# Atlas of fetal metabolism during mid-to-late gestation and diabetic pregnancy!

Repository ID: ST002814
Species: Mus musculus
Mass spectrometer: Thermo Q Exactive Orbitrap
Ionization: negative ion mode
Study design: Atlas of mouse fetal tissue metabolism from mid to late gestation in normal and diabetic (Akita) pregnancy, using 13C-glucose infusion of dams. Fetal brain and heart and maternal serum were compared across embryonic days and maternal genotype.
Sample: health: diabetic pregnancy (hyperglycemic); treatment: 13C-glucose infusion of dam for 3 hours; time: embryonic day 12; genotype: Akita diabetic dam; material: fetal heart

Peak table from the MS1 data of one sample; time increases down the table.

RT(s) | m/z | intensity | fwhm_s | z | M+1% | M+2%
529 | 164.0339 | 3.8e4 | 27 | - | - | -
529 | 249.0144 | 3.7e4 | 27 | - | - | -
529 | 141.0075 | 3.6e4 | 19 | - | - | -
529 | 726.0688 | 3.5e4 | 13 | - | - | -
529 | 201.0507 | 3.3e4 | 19 | - | - | -
529 | 341.0379 | 2.4e4 | 37 | - | - | -
529 | 447.0943 | 2.1e4 | 23 | - | - | -
529 | 138.9788 | 1.9e4 | 16 | - | - | -
529 | 234.0278 | 1.7e4 | 17 | - | - | -
529 | 233.0193 | 1.5e4 | 54 | - | - | -
532 | 193.0342 | 2.4e5 | 27 | 1 | 9 | -
532 | 351.0986 | 2.1e5 | 30 | 1 | 10 | -
532 | 102.0263 | 1.7e5 | 20 | - | - | -
532 | 219.0611 | 1.5e5 | 20 | - | - | -
532 | 208.0239 | 1.3e5 | 16 | - | - | -
532 | 347.0387 | 1.1e5 | 20 | 1 | 17 | -
532 | 140.0283 | 8.5e4 | 26 | - | - | -
532 | 148.0229 | 8.1e4 | 20 | - | - | -
532 | 180.0031 | 7.7e4 | 33 | - | - | -
532 | 182.9546 | 7.6e4 | 183 | - | - | -
532 | 223.9931 | 7.5e4 | 33 | 1 | 17 | -
532 | 266.0875 | 7.4e4 | 23 | - | - | -
532 | 466.0127 | 7.0e4 | 20 | - | - | -
532 | 324.9938 | 6.6e4 | 23 | - | - | -
532 | 161.0077 | 6.2e4 | 23 | - | - | -
532 | 237.9877 | 6.0e4 | 30 | - | - | -
532 | 195.9682 | 5.2e4 | 27 | - | - | -
532 | 622.0672 | 4.5e4 | 20 | - | - | -
532 | 167.0085 | 4.5e4 | 27 | - | - | -
532 | 318.9768 | 4.0e4 | 19 | - | - | -
532 | 607.0331 | 3.9e4 | 16 | - | - | -
532 | 179.9905 | 3.8e4 | 30 | - | - | -
532 | 407.1060 | 3.6e4 | 16 | - | - | -
532 | 140.0150 | 3.5e4 | 30 | - | - | -
532 | 263.9413 | 3.1e4 | 23 | - | - | -
532 | 237.0395 | 3.0e4 | 20 | - | - | -
532 | 196.0238 | 3.0e4 | 30 | - | - | -
532 | 140.0177 | 2.8e4 | 13 | - | - | -
532 | 235.9609 | 2.7e4 | 37 | - | - | -
532 | 318.9858 | 2.6e4 | 16 | - | - | -
532 | 308.0144 | 2.2e4 | 13 | - | - | -
532 | 390.0966 | 2.1e4 | 14 | - | - | -
532 | 655.1186 | 2.0e4 | 13 | - | - | -
532 | 340.9584 | 2.0e4 | 13 | - | - | -
532 | 149.0263 | 2.0e4 | 13 | - | - | -
532 | 177.9663 | 1.9e4 | 16 | - | - | -
532 | 400.9885 | 1.6e4 | 20 | - | - | -
532 | 281.9520 | 1.5e4 | 13 | - | - | -
532 | 187.0599 | 1.3e4 | 29 | - | - | -
535 | 229.0109 | 2.3e5 | 24 | 1 | 11 | 13
535 | 138.0182 | 2.1e5 | 33 | - | - | -
535 | 201.9850 | 8.9e4 | 33 | - | - | -
535 | 209.0193 | 7.9e4 | 20 | - | - | -
535 | 274.1402 | 7.3e4 | 27 | - | - | -
535 | 217.9880 | 5.7e4 | 27 | - | - | -
535 | 139.9935 | 4.8e4 | 20 | - | - | -
535 | 514.0994 | 3.9e4 | 23 | - | - | -
535 | 463.0622 | 3.8e4 | 14 | - | - | -
535 | 370.0298 | 3.7e4 | 17 | - | - | -
535 | 246.0722 | 3.6e4 | 23 | - | - | -
535 | 329.0544 | 3.3e4 | 30 | - | - | -
535 | 224.0189 | 3.0e4 | 24 | - | - | -
535 | 346.9756 | 2.7e4 | 20 | - | - | -
535 | 210.9855 | 2.4e4 | 33 | - | - | -
535 | 232.0208 | 2.1e4 | 17 | - | - | -
535 | 317.0622 | 1.6e4 | 20 | - | - | -
535 | 215.0551 | 1.5e4 | 20 | - | - | -
535 | 100.0389 | 1.3e4 | 361 | - | - | -
539 | 322.0436 | 2.2e5 | 20 | 1 | 11 | -
539 | 136.0224 | 1.3e5 | 14 | - | - | -
539 | 695.2003 | 7.0e4 | 20 | 1 | 29 | -
539 | 130.9972 | 6.3e4 | 20 | - | - | -
539 | 260.1242 | 3.6e4 | 14 | - | - | -
539 | 347.0963 | 3.5e4 | 20 | - | - | -
539 | 267.9575 | 3.3e4 | 33 | - | - | -
539 | 408.1072 | 3.1e4 | 17 | - | - | -
539 | 259.9699 | 2.5e4 | 33 | - | - | -
539 | 373.0802 | 2.2e4 | 30 | - | - | -
539 | 219.9833 | 2.0e4 | 27 | - | - | -
539 | 217.0455 | 1.8e4 | 14 | - | - | -
539 | 295.9655 | 1.7e4 | 20 | - | - | -
539 | 503.1603 | 1.6e4 | 17 | - | - | -
539 | 188.9909 | 1.3e4 | 23 | - | - | -
539 | 162.0298 | 1.3e4 | 20 | - | - | -
539 | 217.9592 | 1.2e4 | 14 | - | - | -
542 | 336.0703 | 6.0e4 | 27 | - | - | -
542 | 167.0006 | 5.4e4 | 20 | - | - | -
542 | 400.0402 | 5.2e4 | 27 | 1 | 35 | -
542 | 242.0509 | 5.0e4 | 17 | - | - | -
542 | 334.1247 | 3.8e4 | 17 | - | - | -
542 | 417.1865 | 2.9e4 | 17 | - | - | -
542 | 483.0748 | 2.8e4 | 14 | - | - | -
542 | 205.0341 | 2.8e4 | 43 | - | - | -
542 | 313.0340 | 2.6e4 | 95 | - | - | -
542 | 194.9047 | 2.3e4 | 82 | - | - | -
542 | 281.9356 | 2.3e4 | 14 | - | - | -
542 | 246.0246 | 2.1e4 | 40 | - | - | -
542 | 505.0573 | 2.1e4 | 14 | - | - | -
542 | 406.0608 | 2.1e4 | 21 | - | - | -
542 | 346.0915 | 1.9e4 | 14 | - | - | -
542 | 188.0918 | 1.5e4 | 251 | - | - | -
542 | 297.1520 | 1.3e4 | 79 | - | - | -
546 | 359.1185 | 1.8e5 | 17 | - | - | -
546 | 342.0560 | 1.5e5 | 17 | - | - | -
546 | 364.0654 | 1.3e5 | 21 | - | - | -
546 | 387.1163 | 1.1e5 | 21 | - | - | -
546 | 132.9948 | 1.1e5 | 21 | - | - | -
546 | 132.9721 | 6.7e4 | 14 | - | - | -
546 | 133.0324 | 5.9e4 | 14 | - | - | -
546 | 349.1606 | 5.9e4 | 21 | - | - | -
546 | 182.9958 | 5.5e4 | 17 | - | - | -
546 | 222.0609 | 5.3e4 | 17 | - | - | -
546 | 245.1022 | 5.2e4 | 21 | - | - | -
546 | 364.0382 | 4.9e4 | 17 | - | - | -
546 | 185.0749 | 4.3e4 | 17 | - | - | -
546 | 283.0288 | 4.2e4 | 21 | - | - | -
546 | 608.0530 | 4.2e4 | 14 | - | - | -
546 | 182.8985 | 4.1e4 | 34 | - | - | -
546 | 422.0225 | 4.0e4 | 21 | - | - | -
546 | 122.9054 | 4.0e4 | 34 | - | - | -
546 | 105.0179 | 3.8e4 | 44 | - | - | -
546 | 215.0317 | 3.4e4 | 14 | - | - | -
546 | 367.1042 | 3.3e4 | 14 | - | - | -
546 | 277.0323 | 2.6e4 | 17 | - | - | -
546 | 182.0649 | 2.2e4 | 13 | - | - | -
546 | 125.0229 | 2.0e4 | 83 | - | - | -
546 | 402.0467 | 1.8e4 | 17 | - | - | -
546 | 95.0124 | 1.0e4 | 30 | - | - | -
549 | 117.0089 | 1.4e5 | 24 | - | - | -
549 | 201.0368 | 1.3e5 | 17 | - | - | -
549 | 163.0235 | 1.1e5 | 27 | - | - | -
549 | 263.0368 | 9.8e4 | 24 | - | - | -
549 | 140.9159 | 8.8e4 | 44 | - | - | -
549 | 467.0332 | 7.0e4 | 17 | - | - | -
549 | 235.0127 | 5.0e4 | 21 | - | - | -
549 | 241.0296 | 5.0e4 | 21 | - | - | -
549 | 118.0129 | 4.8e4 | 17 | - | - | -
549 | 236.9870 | 4.4e4 | 20 | - | - | -
549 | 647.0970 | 3.9e4 | 13 | - | - | -
549 | 165.0098 | 3.8e4 | 20 | - | - | -
549 | 560.1385 | 3.4e4 | 13 | - | - | -
549 | 245.0270 | 3.2e4 | 17 | - | - | -
549 | 219.0351 | 3.1e4 | 21 | - | - | -
549 | 228.0478 | 3.0e4 | 17 | - | - | -
549 | 345.0816 | 2.9e4 | 17 | - | - | -
549 | 219.0473 | 2.7e4 | 13 | - | - | -
549 | 321.0626 | 2.5e4 | 13 | - | - | -
549 | 629.1329 | 1.9e4 | 13 | - | - | -
549 | 176.0428 | 1.9e4 | 101 | - | - | -
549 | 328.0575 | 1.8e4 | 79 | - | - | -
549 | 285.0197 | 1.8e4 | 13 | - | - | -
549 | 190.9712 | 1.8e4 | 55 | - | - | -
549 | 127.0750 | 1.7e4 | 487 | - | - | -
549 | 100.0211 | 1.6e4 | 530 | - | - | -
549 | 261.1489 | 1.5e4 | 391 | - | - | -
552 | 132.9967 | 1.8e5 | 17 | - | - | -
552 | 133.0074 | 1.4e5 | 17 | - | - | -
552 | 133.0086 | 1.2e5 | 13 | - | - | -
552 | 71.0124 | 9.7e4 | 24 | - | - | -
552 | 133.0543 | 7.2e4 | 24 | - | - | -
552 | 164.9945 | 6.7e4 | 17 | - | - | -
552 | 137.0230 | 5.7e4 | 37 | - | - | -
552 | 133.0060 | 4.3e4 | 21 | - | - | -
552 | 205.0244 | 4.2e4 | 27 | - | - | -
552 | 154.9944 | 3.5e4 | 17 | - | - | -
552 | 134.0108 | 2.9e4 | 17 | - | - | -
552 | 470.1087 | 2.8e4 | 20 | - | - | -
552 | 134.0212 | 2.7e4 | 13 | - | - | -
552 | 133.0211 | 2.7e4 | 17 | - | - | -
552 | 72.9916 | 2.2e4 | 37 | - | - | -
552 | 134.0579 | 2.0e4 | 17 | - | - | -
552 | 154.0131 | 1.8e4 | 27 | - | - | -
552 | 187.0962 | 1.5e4 | 561 | - | - | -
552 | 194.9876 | 1.5e4 | 17 | - | - | -
552 | 185.0268 | 1.4e4 | 38 | - | - | -
556 | 290.0356 | 1.8e5 | 20 | - | - | -
556 | 292.0423 | 1.8e5 | 24 | - | - | -
556 | 293.0457 | 1.4e5 | 20 | 1 | 32 | 22
556 | 291.0389 | 1.4e5 | 20 | - | - | -
556 | 198.0032 | 1.1e5 | 27 | - | - | -
556 | 200.9851 | 1.0e5 | 27 | - | - | -
556 | 308.0979 | 5.6e4 | 17 | - | - | -
556 | 82.0046 | 4.9e4 | 17 | - | - | -
556 | 229.0707 | 4.4e4 | 20 | - | - | -
556 | 162.0183 | 3.9e4 | 20 | - | - | -
556 | 296.0557 | 3.0e4 | 20 | - | - | -
556 | 211.0325 | 2.8e4 | 17 | - | - | -
556 | 314.1180 | 2.8e4 | 14 | - | - | -
556 | 133.0350 | 2.6e4 | 17 | - | - | -
556 | 378.0965 | 2.2e4 | 14 | - | - | -
556 | 135.0371 | 2.1e4 | 27 | - | - | -
556 | 141.0906 | 1.3e4 | 515 | - | - | -
556 | 166.0604 | 1.0e4 | 85 | - | - | -
559 | 146.0080 | 7.5e4 | 20 | - | - | -
559 | 168.9895 | 7.5e4 | 20 | - | - | -
559 | 406.0914 | 5.8e4 | 17 | - | - | -
559 | 414.0964 | 3.9e4 | 34 | - | - | -
559 | 294.0821 | 2.7e4 | 17 | - | - | -
559 | 171.9993 | 2.5e4 | 27 | - | - | -
563 | 289.1145 | 8.0e4 | 17 | - | - | -
